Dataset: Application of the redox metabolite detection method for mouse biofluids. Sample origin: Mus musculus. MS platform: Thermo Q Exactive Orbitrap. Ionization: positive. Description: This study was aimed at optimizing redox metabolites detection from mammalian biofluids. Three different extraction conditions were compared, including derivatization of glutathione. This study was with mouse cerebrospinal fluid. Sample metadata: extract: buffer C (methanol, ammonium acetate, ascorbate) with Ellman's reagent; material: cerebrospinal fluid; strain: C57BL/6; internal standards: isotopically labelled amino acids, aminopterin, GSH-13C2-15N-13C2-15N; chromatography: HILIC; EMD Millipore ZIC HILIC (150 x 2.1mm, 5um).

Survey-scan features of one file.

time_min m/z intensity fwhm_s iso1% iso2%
3.96 374.062 2.8e4 18 - -
3.96 540.446 2.6e4 15 - -
3.96 229.199 2.4e4 13 - -
3.98 241.154 3.1e4 20 - -
3.98 168.123 2.9e4 18 - -
3.98 74.060 2.4e4 34 - -
3.98 117.138 2.3e4 10 - -
3.98 116.070 2.3e4 23 - -
3.98 193.159 2.2e4 15 - -
4.00 369.351 3.2e4 60 - -
4.00 118.068 3.2e4 95 - -
4.00 612.179 3.1e4 12 - -
4.00 329.159 2.6e4 7 - -
4.03 225.196 3.0e4 18 - -
4.03 439.380 3.0e4 29 - -
4.03 464.144 2.7e4 9 - -
4.03 870.943 2.3e4 16 - -
4.03 150.128 2.3e4 18 - -
4.03 142.086 2.2e4 12 - -
4.03 849.771 2.0e4 7 - -
4.05 383.329 2.6e4 15 - -
4.05 258.073 2.3e4 15 - -
4.05 170.092 2.1e4 9 - -
4.08 151.112 3.9e4 155 - -
4.08 417.040 2.7e4 15 - -
4.08 159.157 2.5e4 29 - -
4.08 183.138 2.1e4 13 - -
4.10 305.302 3.2e4 20 - -
4.10 425.363 3.1e4 12 - -
4.10 475.951 3.0e4 22 - -
4.10 139.075 2.8e4 12 - -
4.13 343.113 5.0e4 31 - -
4.13 229.086 3.0e4 12 - -
4.13 304.204 2.1e4 9 - -
4.13 875.786 2.0e4 7 - -
4.15 230.065 1.2e5 22 - -
4.15 415.044 4.7e4 15 - -
4.15 418.998 4.0e4 26 - -
4.15 332.999 3.9e4 53 - -
4.15 364.341 3.3e4 10 - -
